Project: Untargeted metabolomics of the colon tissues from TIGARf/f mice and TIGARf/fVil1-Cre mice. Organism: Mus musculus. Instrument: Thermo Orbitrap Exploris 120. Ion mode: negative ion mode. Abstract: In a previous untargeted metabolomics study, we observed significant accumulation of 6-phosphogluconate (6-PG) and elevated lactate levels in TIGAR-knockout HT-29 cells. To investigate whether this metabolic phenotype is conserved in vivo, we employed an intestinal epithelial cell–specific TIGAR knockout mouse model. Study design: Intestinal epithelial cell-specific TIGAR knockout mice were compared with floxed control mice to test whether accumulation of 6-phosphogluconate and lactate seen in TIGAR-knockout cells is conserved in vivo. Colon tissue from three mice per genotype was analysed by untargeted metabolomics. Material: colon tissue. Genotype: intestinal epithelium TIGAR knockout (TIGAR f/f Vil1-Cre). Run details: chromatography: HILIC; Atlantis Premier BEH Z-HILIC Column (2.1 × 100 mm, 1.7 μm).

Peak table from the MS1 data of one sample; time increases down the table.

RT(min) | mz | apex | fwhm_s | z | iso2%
4.61 | 398.1193 | 2.0e6 | 5 | 1 | 4
4.61 | 168.0431 | 1.7e6 | 3 | - | -
4.61 | 95.0251 | 1.5e6 | 3 | 1 | -
4.61 | 299.1015 | 1.4e6 | 4 | 1 | -
4.61 | 133.0143 | 1.3e6 | 3 | - | -
4.61 | 912.3254 | 9.8e5 | 4 | 1 | -
4.61 | 213.0492 | 4.3e5 | 4 | - | -
4.61 | 520.1225 | 3.6e5 | 4 | - | -
4.61 | 145.0619 | 3.1e6 | 2 | - | -
4.61 | 78.9590 | 1.4e6 | 5 | - | -
4.61 | 171.0064 | 1.3e6 | 5 | - | -
4.61 | 428.1089 | 7.7e5 | 4 | 1 | -
4.61 | 78.9582 | 6.2e5 | 4 | - | -
4.61 | 671.1966 | 4.8e5 | 4 | 1 | -
4.61 | 245.0756 | 4.3e5 | 3 | - | -
4.61 | 319.0912 | 1.1e6 | 5 | 1 | -
4.62 | 72.0091 | 1.4e6 | 4 | - | -
4.62 | 152.9958 | 1.3e6 | 5 | - | -
4.62 | 75.0088 | 1.1e6 | 3 | - | -
4.62 | 784.1497 | 1.1e6 | 5 | 1 | 12
4.62 | 257.0431 | 1.0e6 | 4 | - | -
4.62 | 875.3435 | 5.2e5 | 3 | - | -
4.62 | 645.2515 | 4.7e5 | 3 | 1 | -
4.62 | 499.1823 | 4.7e5 | 3 | - | -
4.62 | 902.3540 | 4.0e5 | 3 | 1 | -
4.62 | 302.1011 | 3.5e5 | 4 | - | -
4.62 | 203.0866 | 1.3e6 | 5 | - | -
4.62 | 281.0868 | 1.2e6 | 4 | 1 | -
4.62 | 114.0561 | 7.4e5 | 10 | - | -
4.62 | 618.2408 | 6.4e5 | 3 | 1 | -
4.63 | 196.0285 | 3.9e5 | 4 | - | -
4.63 | 102.0561 | 1.2e6 | 4 | - | -
4.63 | 189.0129 | 1.1e6 | 2 | - | -
4.63 | 456.1038 | 4.7e5 | 3 | - | -
4.64 | 247.0338 | 4.2e5 | 2 | - | -
4.64 | 448.1223 | 4.1e5 | 4 | - | -
4.64 | 163.0248 | 3.9e5 | 4 | - | -
4.64 | 186.0384 | 8.9e5 | 3 | - | -
4.65 | 71.0139 | 1.3e6 | 6 | - | -
4.65 | 83.0138 | 1.1e6 | 3 | - | -
4.65 | 245.1143 | 5.5e5 | 7 | 1 | -
4.65 | 99.0088 | 2.1e6 | 2 | - | -
4.65 | 189.0129 | 1.5e6 | 2 | - | -
4.65 | 96.9696 | 6.7e5 | 3 | - | -
4.65 | 307.0671 | 6.3e5 | 4 | - | -
4.65 | 187.1088 | 5.1e5 | 4 | 1 | -
4.65 | 173.0932 | 4.1e5 | 7 | - | -
4.66 | 131.0463 | 2.6e6 | 1 | - | -
4.66 | 256.0439 | 8.5e5 | 3 | - | -
4.66 | 170.0458 | 4.1e5 | 2 | - | -
4.66 | 226.0333 | 3.7e5 | 2 | - | -
4.66 | 85.0295 | 1.6e6 | 3 | - | -
4.66 | 446.1513 | 6.2e5 | 3 | 1 | -
4.66 | 96.9696 | 7.4e5 | 3 | - | -
4.66 | 180.0594 | 4.6e5 | 2 | - | -
4.67 | 75.0088 | 1.0e6 | 1 | - | -
4.67 | 117.0194 | 6.0e5 | 4 | - | -
4.67 | 203.0230 | 5.2e5 | 2 | - | -
4.67 | 83.0138 | 1.8e6 | 2 | - | -
4.67 | 170.0458 | 5.9e5 | 1 | - | -
4.69 | 71.0139 | 3.4e6 | 2 | - | -
4.69 | 119.0350 | 1.2e6 | 3 | - | -
4.69 | 240.0806 | 5.2e5 | 1 | - | -
4.70 | 117.0194 | 1.8e6 | 2 | - | -
4.70 | 404.1042 | 1.4e6 | 4 | 1 | 3
4.70 | 103.0037 | 6.5e5 | 1 | - | -
4.71 | 119.0350 | 2.1e6 | 1 | - | -
4.71 | 130.0227 | 1.3e6 | 1 | - | -
4.71 | 533.1359 | 6.8e5 | 3 | 1 | -
4.71 | 390.1013 | 6.8e5 | 5 | 1 | -
4.71 | 377.0850 | 4.1e5 | 3 | 1 | 31
4.71 | 159.0299 | 1.2e6 | 2 | - | -
4.71 | 195.0510 | 2.8e6 | 2 | - | -
4.71 | 162.0489 | 1.3e6 | 2 | - | -
4.71 | 330.0807 | 4.7e5 | 4 | - | -
4.72 | 154.0622 | 2.8e6 | 3 | - | -
4.72 | 170.0459 | 2.0e6 | 3 | 1 | -
4.72 | 125.0244 | 1.2e6 | 2 | 1 | -
4.72 | 220.0827 | 1.0e6 | 3 | - | -
4.72 | 341.0290 | 5.3e5 | 3 | - | -
4.72 | 98.0611 | 4.2e5 | 2 | - | -
4.72 | 169.0118 | 4.1e5 | 3 | - | -
4.72 | 113.0245 | 4.1e5 | 4 | - | -
4.72 | 104.0353 | 3.7e6 | 2 | - | -
4.72 | 290.0882 | 3.1e6 | 4 | 1 | -
4.72 | 119.0350 | 2.3e6 | 3 | 1 | -
4.72 | 177.0405 | 1.7e6 | 4 | - | -
4.73 | 159.0299 | 2.0e6 | 2 | 1 | -
4.73 | 215.0328 | 1.7e6 | 4 | 1 | 42
4.73 | 73.0295 | 1.7e6 | 4 | - | -
4.73 | 125.0245 | 1.3e6 | 2 | 1 | -
4.73 | 88.0121 | 1.3e6 | 4 | - | -
4.73 | 124.0074 | 8.6e5 | 4 | - | -
4.73 | 97.0295 | 7.4e5 | 4 | - | -
4.73 | 72.9931 | 7.1e5 | 4 | - | -
4.73 | 145.0143 | 5.5e5 | 5 | - | -
4.73 | 222.0619 | 5.3e5 | 4 | - | -
4.73 | 253.0566 | 3.8e5 | 4 | - | -
4.74 | 202.0788 | 2.9e6 | 4 | 1 | -
4.74 | 203.0866 | 1.3e6 | 4 | - | -
4.74 | 103.0037 | 1.2e6 | 3 | - | -
4.74 | 225.0616 | 9.7e5 | 4 | - | -
4.74 | 367.1048 | 6.9e5 | 3 | - | -
4.74 | 173.0091 | 5.3e5 | 4 | - | -
4.74 | 214.0486 | 1.6e6 | 3 | 1 | -
4.74 | 130.9986 | 7.1e5 | 5 | - | -
4.74 | 201.0710 | 6.1e5 | 4 | 1 | 23
4.74 | 115.0037 | 5.2e5 | 6 | - | -
4.74 | 405.0283 | 4.7e5 | 6 | - | -
4.75 | 209.0303 | 6.2e5 | 5 | - | -
4.75 | 104.0353 | 1.9e6 | 2 | - | -
4.75 | 130.0874 | 4.8e5 | 8 | - | -
4.75 | 112.0517 | 3.3e6 | 2 | - | -
4.75 | 88.0404 | 3.1e6 | 5 | - | -
4.75 | 261.0286 | 1.2e6 | 3 | - | -
4.75 | 281.0279 | 1.0e6 | 7 | 1 | -
4.76 | 234.9837 | 4.6e5 | 7 | - | -
4.76 | 141.0169 | 3.2e6 | 1 | - | -
4.76 | 183.9863 | 9.9e5 | 2 | 1 | -
4.76 | 343.0277 | 5.1e5 | 7 | - | -
4.77 | 165.0405 | 1.3e6 | 7 | - | -
4.77 | 168.9894 | 8.5e5 | 12 | - | -
4.77 | 116.0717 | 6.0e5 | 3 | 1 | -
4.77 | 134.0475 | 7.1e5 | 2 | - | -
4.77 | 213.9969 | 6.6e5 | 8 | 1 | -
4.77 | 277.0566 | 5.3e5 | 5 | - | -
4.77 | 275.9973 | 3.5e5 | 7 | - | -
4.78 | 83.0139 | 2.3e6 | 2 | - | -
4.78 | 183.9863 | 1.1e6 | 1 | 1 | -
4.78 | 146.9660 | 6.0e5 | 2 | - | -
4.78 | 134.0472 | 8.0e5 | 11 | - | -
4.79 | 88.0404 | 2.9e6 | 2 | - | -
4.80 | 116.0717 | 6.3e5 | 4 | - | -
4.80 | 200.0564 | 3.7e5 | 1 | - | -
4.80 | 112.0517 | 3.2e6 | 2 | - | -
4.80 | 83.0138 | 9.3e5 | 4 | - | -
4.80 | 83.0251 | 5.8e5 | 2 | - | -
4.80 | 154.0622 | 6.8e5 | 3 | - | -
4.80 | 117.0194 | 3.8e5 | 5 | - | -
4.81 | 141.0171 | 3.2e6 | 1 | - | -
4.81 | 183.9863 | 8.6e5 | 2 | - | -
4.81 | 417.5708 | 5.0e5 | 6 | 2 | -
4.81 | 200.0564 | 3.9e5 | 1 | - | -
4.82 | 73.0295 | 4.7e5 | 9 | - | -
4.82 | 114.0561 | 4.4e5 | 3 | - | -
4.82 | 112.0517 | 3.2e6 | 4 | - | -
4.83 | 116.9286 | 3.6e5 | 4 | - | -
4.83 | 154.0622 | 6.7e5 | 2 | - | -
4.83 | 200.0564 | 4.8e5 | 1 | - | -
4.83 | 196.0544 | 4.6e5 | 8 | - | -
4.84 | 146.9660 | 9.9e5 | 4 | - | -
4.84 | 99.0088 | 2.0e6 | 3 | - | -
4.84 | 264.1089 | 7.3e5 | 3 | 1 | -
4.84 | 321.1304 | 5.1e5 | 4 | 1 | -
4.84 | 280.0287 | 4.6e5 | 9 | - | -
4.84 | 128.0353 | 3.6e5 | 2 | - | -
4.85 | 320.0923 | 4.8e5 | 4 | 1 | -
4.85 | 274.1773 | 1.3e6 | 3 | 1 | -
4.86 | 154.0622 | 8.8e5 | 6 | - | -
4.86 | 203.0231 | 6.9e5 | 7 | - | -
4.87 | 141.0170 | 3.6e6 | 12 | - | -
4.87 | 83.0139 | 6.6e5 | 2 | - | -
4.87 | 131.0350 | 5.2e5 | 2 | - | -
4.87 | 131.0826 | 3.6e5 | 1 | - | -
4.88 | 200.0565 | 6.1e5 | 2 | - | -
4.88 | 143.9914 | 4.1e5 | 1 | - | -
4.90 | 174.0884 | 1.2e6 | 1 | - | -
4.90 | 168.9894 | 7.9e5 | 3 | - | -
4.90 | 116.0717 | 3.7e5 | 4 | 1 | -
4.91 | 83.0251 | 6.5e5 | 2 | - | -
4.92 | 337.0778 | 1.1e6 | 3 | 1 | -
4.92 | 114.0561 | 4.2e5 | 4 | - | -
4.93 | 101.0244 | 7.8e5 | 5 | - | -
4.93 | 174.0884 | 2.4e6 | 2 | 1 | -
4.93 | 259.0660 | 9.1e5 | 3 | - | -
4.94 | 88.0404 | 2.6e6 | 2 | - | -
4.94 | 256.0915 | 7.2e5 | 4 | 1 | -
4.94 | 130.0874 | 3.7e5 | 49 | - | -
4.95 | 378.1037 | 1.4e6 | 4 | 1 | 3
4.95 | 154.0622 | 6.5e5 | 2 | - | -
4.95 | 378.0972 | 2.4e6 | 4 | 1 | 5
4.95 | 131.0350 | 7.8e5 | 3 | 1 | -
4.95 | 87.0088 | 7.7e5 | 4 | - | -
4.95 | 400.0792 | 3.9e5 | 3 | 1 | -
4.96 | 298.0239 | 1.8e6 | 14 | - | -
4.96 | 83.0251 | 7.4e5 | 10 | - | -
4.97 | 594.0621 | 7.0e5 | 4 | 1 | -
4.97 | 214.0486 | 5.8e5 | 1 | - | -
4.98 | 146.9660 | 1.6e6 | 11 | - | -
4.98 | 143.9915 | 3.6e5 | 2 | - | -
4.99 | 88.0404 | 2.5e6 | 2 | - | -
5.00 | 140.0118 | 8.1e5 | 1 | - | -
5.00 | 167.0462 | 7.3e5 | 2 | - | -
5.00 | 154.0622 | 5.8e5 | 3 | - | -
5.01 | 158.0459 | 1.1e6 | 2 | - | -
5.02 | 299.0262 | 3.1e6 | 5 | 1 | -
5.02 | 134.0472 | 8.1e5 | 4 | - | -
5.02 | 152.9958 | 1.3e6 | 1 | - | -
5.02 | 147.0299 | 1.1e6 | 2 | - | -
5.02 | 74.0247 | 1.0e6 | 2 | - | -
5.02 | 168.9894 | 9.2e5 | 6 | - | -
5.02 | 214.0413 | 4.2e5 | 1 | - | -
5.03 | 87.0087 | 7.4e5 | 4 | - | -
5.03 | 112.0517 | 3.3e6 | 11 | 1 | -
5.03 | 533.0893 | 3.8e5 | 4 | - | -
5.04 | 88.0404 | 2.8e6 | 3 | - | -
5.04 | 158.0459 | 2.4e6 | 2 | 1 | -
5.04 | 167.0462 | 1.5e6 | 3 | 1 | -
5.04 | 418.0921 | 8.8e5 | 4 | 1 | -
5.04 | 134.0472 | 7.7e5 | 2 | - | -
5.04 | 246.0442 | 4.3e5 | 11 | - | -
5.04 | 200.0565 | 2.6e6 | 6 | 1 | -
5.04 | 152.9959 | 2.2e6 | 3 | - | -
5.04 | 147.0299 | 1.2e6 | 2 | - | -
5.04 | 111.0088 | 3.7e5 | 9 | - | -
5.05 | 140.0118 | 3.3e6 | 4 | - | -
5.05 | 195.0510 | 1.6e6 | 3 | - | -
5.05 | 78.9590 | 1.3e6 | 4 | - | -
5.05 | 74.0248 | 1.1e6 | 7 | - | -
5.05 | 313.9739 | 9.7e5 | 3 | 1 | -
5.05 | 625.2573 | 9.4e5 | 4 | - | -
5.05 | 101.0244 | 8.7e5 | 6 | - | -
5.05 | 306.0289 | 7.5e5 | 4 | 1 | -
5.05 | 296.0392 | 7.2e5 | 4 | 1 | 15
5.05 | 203.0867 | 5.6e5 | 4 | - | -
5.05 | 128.0354 | 5.2e5 | 12 | - | -
5.05 | 822.1341 | 4.6e5 | 4 | 1 | -
5.05 | 215.0458 | 4.6e5 | 4 | - | -
5.05 | 296.0517 | 1.3e6 | 5 | - | -
5.05 | 202.0788 | 1.1e6 | 4 | - | -
5.05 | 688.1247 | 8.7e5 | 3 | 1 | -
5.05 | 429.1041 | 8.6e5 | 3 | 1 | -
5.05 | 228.0513 | 7.1e5 | 3 | 1 | -
5.05 | 666.1440 | 4.1e5 | 3 | 1 | -
5.05 | 704.0984 | 4.0e5 | 4 | 1 | -
5.06 | 410.5630 | 2.6e6 | 5 | 2 | -
5.06 | 467.0601 | 8.7e5 | 4 | - | -
5.06 | 325.0970 | 3.9e5 | 4 | 1 | -
5.06 | 88.0404 | 2.8e6 | 3 | - | -
5.06 | 435.1729 | 3.6e5 | 3 | 1 | -
5.07 | 116.0353 | 4.1e5 | 3 | - | -
5.07 | 236.0775 | 3.9e5 | 4 | - | -
5.07 | 324.0936 | 2.8e6 | 4 | - | -
5.07 | 887.2913 | 7.1e5 | 2 | 1 | 12
5.08 | 168.9894 | 8.9e5 | 5 | - | -
5.08 | 286.0603 | 7.7e5 | 5 | - | -
5.08 | 255.0722 | 6.8e5 | 4 | 1 | -
5.08 | 597.1914 | 4.3e5 | 2 | 1 | -
5.08 | 735.2313 | 6.1e5 | 2 | 1 | 8
5.08 | 154.0622 | 4.9e5 | 2 | - | -
5.09 | 445.1308 | 8.3e5 | 3 | 1 | -
5.09 | 230.9968 | 4.9e5 | 2 | 1 | -
5.09 | 134.0472 | 7.0e5 | 2 | - | -
5.10 | 141.0170 | 2.8e6 | 9 | - | -
5.10 | 83.0251 | 6.6e5 | 3 | 1 | -
5.10 | 672.2357 | 6.0e5 | 4 | 1 | -
5.10 | 143.9914 | 3.7e5 | 2 | - | -
5.10 | 239.1150 | 1.2e6 | 5 | 1 | -
5.11 | 143.9915 | 4.1e5 | 2 | - | -
5.12 | 230.9969 | 6.5e5 | 3 | - | -
5.12 | 146.9660 | 1.8e6 | 4 | - | -
5.12 | 203.0231 | 7.4e5 | 19 | - | -
5.12 | 147.0299 | 6.1e5 | 2 | - | -
5.13 | 154.0622 | 5.5e5 | 3 | 1 | -
5.13 | 116.9286 | 4.9e5 | 6 | - | -
5.13 | 128.0353 | 4.4e5 | 1 | - | -
5.14 | 83.0251 | 6.1e5 | 6 | - | -
5.14 | 194.9058 | 3.9e5 | 5 | - | -
5.14 | 611.2417 | 1.9e6 | 2 | 1 | 7
5.14 | 101.0244 | 4.3e5 | 3 | - | -
5.15 | 225.0616 | 2.4e6 | 5 | - | -
5.15 | 350.0399 | 6.9e5 | 3 | - | -
5.15 | 143.0462 | 6.9e5 | 1 | - | -
5.15 | 268.0860 | 5.9e5 | 4 | - | -
5.15 | 171.0411 | 8.8e5 | 1 | - | -
5.15 | 110.9853 | 6.5e5 | 1 | - | -
5.15 | 679.1069 | 3.9e5 | 2 | - | -
5.16 | 334.0715 | 3.0e6 | 2 | 1 | 5
5.16 | 100.0404 | 7.0e5 | 4 | - | -
5.16 | 141.0170 | 1.7e6 | 2 | - | -
5.16 | 128.0353 | 1.6e6 | 2 | - | -
5.16 | 406.0013 | 1.0e6 | 3 | - | -
5.17 | 657.1253 | 1.0e6 | 4 | 1 | -
5.17 | 657.1103 | 3.6e5 | 3 | - | -
5.17 | 112.0517 | 3.3e6 | 6 | - | -
5.17 | 88.0404 | 2.7e6 | 5 | - | -
5.17 | 87.0088 | 2.1e6 | 2 | - | -
5.17 | 179.0462 | 7.4e5 | 3 | - | -
5.17 | 325.9909 | 6.5e5 | 3 | - | -
5.17 | 653.1395 | 4.9e5 | 2 | - | -
5.17 | 335.0649 | 4.5e5 | 4 | - | -
5.18 | 346.0551 | 1.6e6 | 3 | 1 | -
5.18 | 129.0193 | 1.6e6 | 2 | - | -
5.18 | 344.0317 | 1.4e6 | 4 | 1 | 10
5.18 | 613.1600 | 1.4e6 | 2 | 1 | 9
5.18 | 210.0884 | 1.1e6 | 3 | 1 | -
5.18 | 651.1162 | 9.4e5 | 4 | 1 | -
5.18 | 596.1381 | 4.2e5 | 3 | - | -
5.18 | 76.5195 | 7.0e5 | 3 | - | -
5.18 | 574.1555 | 5.7e5 | 2 | - | -
5.18 | 136.0074 | 5.6e5 | 2 | - | -
5.18 | 163.0183 | 5.4e5 | 2 | - | -
5.18 | 673.0991 | 4.7e5 | 4 | 1 | -
5.19 | 307.0745 | 2.5e6 | 4 | - | -
5.19 | 87.0087 | 2.5e6 | 2 | - | -
5.19 | 111.0088 | 2.1e6 | 3 | - | -
5.19 | 161.0455 | 1.8e6 | 2 | - | -
5.19 | 143.0462 | 1.8e6 | 4 | - | -
5.19 | 141.0170 | 1.7e6 | 2 | - | -
5.19 | 177.0339 | 1.5e6 | 3 | 1 | 7
5.19 | 74.0247 | 1.1e6 | 19 | - | -
5.19 | 147.0299 | 1.1e6 | 6 | - | -
5.19 | 197.0568 | 3.7e5 | 3 | - | -
5.19 | 202.0788 | 1.9e6 | 4 | 1 | -
5.19 | 203.0866 | 1.1e6 | 4 | - | -
5.19 | 134.0472 | 8.1e5 | 6 | - | -
5.19 | 114.0561 | 5.6e5 | 17 | - | -
5.20 | 160.0074 | 1.7e6 | 2 | - | -
5.20 | 210.9105 | 5.7e5 | 3 | - | -
5.20 | 460.0251 | 4.9e5 | 2 | - | -
5.20 | 440.0506 | 4.5e5 | 4 | - | -
5.20 | 264.9339 | 3.9e5 | 2 | - | -
5.21 | 111.0088 | 1.7e6 | 1 | - | -
5.21 | 178.8843 | 4.5e5 | 2 | - | -
5.21 | 348.0566 | 3.6e5 | 2 | - | -
5.21 | 196.8949 | 1.8e6 | 3 | - | -
5.21 | 133.0143 | 1.4e6 | 5 | - | -
5.21 | 99.0452 | 5.9e5 | 4 | - | -
5.21 | 686.0996 | 4.5e5 | 4 | 1 | -
5.21 | 188.9626 | 3.5e5 | 3 | - | -
5.22 | 161.0456 | 2.2e6 | 2 | 1 | -
5.22 | 200.0565 | 1.2e6 | 5 | - | -
5.22 | 462.0327 | 3.9e5 | 2 | - | -
5.22 | 146.0459 | 7.4e5 | 1 | - | -
5.23 | 112.0517 | 3.1e6 | 5 | - | -
5.23 | 203.0230 | 5.8e5 | 3 | - | -
5.23 | 115.0037 | 5.8e5 | 6 | - | -
5.23 | 85.0043 | 4.7e5 | 4 | - | -
5.23 | 340.0580 | 4.5e5 | 3 | - | -
5.23 | 321.1303 | 2.1e6 | 4 | 1 | -
5.24 | 141.0170 | 1.7e6 | 2 | - | -
5.24 | 796.0770 | 3.7e5 | 2 | 1 | -
5.24 | 307.1147 | 1.5e6 | 3 | 1 | -
5.24 | 168.9894 | 1.0e6 | 24 | 1 | -
5.25 | 774.0943 | 7.1e5 | 4 | 1 | -
5.25 | 319.0744 | 5.7e5 | 4 | - | -
5.25 | 364.0814 | 4.4e5 | 3 | - | -
5.25 | 744.1068 | 3.9e5 | 2 | - | -
5.25 | 418.0013 | 9.4e5 | 3 | 1 | -
5.25 | 684.0840 | 7.8e5 | 2 | 1 | -
5.25 | 562.0358 | 7.1e5 | 3 | 1 | -
5.25 | 174.0230 | 6.4e5 | 3 | - | -
5.26 | 196.8948 | 8.3e5 | 2 | - | -
5.26 | 712.2895 | 3.6e5 | 4 | - | -
5.26 | 225.0616 | 2.5e6 | 4 | - | -
5.26 | 133.0143 | 2.2e6 | 5 | - | -
5.26 | 132.0302 | 1.9e6 | 1 | - | -
5.26 | 304.0787 | 1.5e6 | 5 | - | -
5.26 | 129.0386 | 1.3e6 | 1 | - | -
5.26 | 73.5673 | 9.1e5 | 2 | - | -
5.26 | 335.0748 | 8.9e5 | 2 | - | -
5.26 | 87.0087 | 2.8e6 | 5 | - | -
5.26 | 129.0194 | 2.6e6 | 2 | 1 | -
5.26 | 147.0299 | 2.4e6 | 7 | 1 | -
5.26 | 241.0024 | 1.8e6 | 7 | - | -
5.26 | 231.0986 | 1.3e6 | 3 | - | -
5.26 | 101.0244 | 1.1e6 | 9 | - | -
5.26 | 280.0497 | 1.1e6 | 2 | - | -
5.26 | 413.0802 | 7.7e5 | 3 | - | -
5.26 | 103.0037 | 4.9e5 | 5 | - | -
5.26 | 83.0138 | 4.2e5 | 7 | - | -
5.26 | 132.0125 | 4.2e5 | 1 | - | -
5.26 | 188.9626 | 4.0e5 | 2 | - | -
5.27 | 115.0037 | 2.0e6 | 2 | - | -
5.27 | 148.0507 | 1.8e6 | 2 | - | -
5.27 | 270.0290 | 4.2e5 | 2 | - | -
5.27 | 194.9968 | 4.1e5 | 3 | - | -
5.27 | 165.0404 | 1.7e6 | 3 | - | -
5.27 | 85.0295 | 1.1e6 | 7 | - | -
5.27 | 73.5673 | 1.0e6 | 2 | - | -
5.27 | 425.0802 | 9.1e5 | 2 | - | -
5.27 | 228.0364 | 8.1e5 | 3 | - | -
5.27 | 99.0088 | 7.2e5 | 4 | - | -
5.27 | 96.9696 | 7.1e5 | 2 | - | -
5.27 | 232.0827 | 6.6e5 | 3 | - | -
5.27 | 124.0074 | 5.1e5 | 3 | - | -
5.27 | 351.0563 | 4.9e5 | 2 | - | -
5.28 | 89.0244 | 3.7e6 | 2 | - | -
5.28 | 831.1384 | 2.3e6 | 3 | 1 | 10
5.28 | 298.0238 | 2.0e6 | 6 | - | -
5.28 | 183.9707 | 1.9e6 | 4 | - | -
5.28 | 650.2150 | 1.4e6 | 2 | 1 | -
5.28 | 993.6559 | 1.2e6 | 2 | 2 | -
5.28 | 687.1067 | 1.2e6 | 2 | - | -
5.28 | 134.0473 | 1.1e6 | 8 | - | -
5.28 | 245.9711 | 6.8e5 | 4 | - | -
5.28 | 847.1106 | 6.8e5 | 2 | - | -
5.28 | 853.1192 | 6.1e5 | 3 | - | -
5.28 | 388.0646 | 4.5e5 | 4 | - | -
5.28 | 255.0722 | 4.0e5 | 4 | - | -
